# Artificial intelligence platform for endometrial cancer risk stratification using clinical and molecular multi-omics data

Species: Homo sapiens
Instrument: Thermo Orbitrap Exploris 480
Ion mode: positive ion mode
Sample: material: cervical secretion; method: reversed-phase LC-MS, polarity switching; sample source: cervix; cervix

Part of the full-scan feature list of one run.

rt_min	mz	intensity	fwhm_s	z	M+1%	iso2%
11.09	113.986	9.5e5	10	-	-	-
11.13	338.001	3.5e5	36	-	-	-
11.15	70.013	3.2e6	3	-	-	-
11.15	82.537	2.2e6	17	-	-	-
11.15	195.989	1.5e6	44	-	-	-
11.16	71.029	1.2e6	16	-	-	-
11.16	83.536	4.5e5	32	-	-	-
11.22	70.013	3.9e6	4	-	-	-
11.27	97.991	1.7e6	7	-	-	-
11.29	124.024	1.8e6	9	-	-	-
11.29	88.023	1.5e6	43	-	-	-
11.31	79.520	4.2e5	29	-	-	-
11.34	70.013	4.0e6	12	-	-	-
11.34	113.986	1.2e6	19	-	-	-
11.37	104.992	3.2e6	6	-	-	-
11.38	124.024	1.7e6	34	-	-	-
11.39	75.055	1.9e6	9	-	-	-
11.45	70.013	3.7e6	3	-	-	-
11.45	104.992	3.0e6	3	-	-	-
11.50	70.013	3.7e6	7	-	-	-
11.52	71.029	1.4e6	27	-	-	-
11.62	104.992	2.9e6	11	-	-	-
11.65	75.055	1.1e6	9	-	-	-
11.73	84.045	6.8e5	62	-	-	-
11.74	70.013	2.8e6	3	-	-	-
11.78	118.123	2.8e6	5	-	-	-
11.88	104.992	2.9e6	13	-	-	-
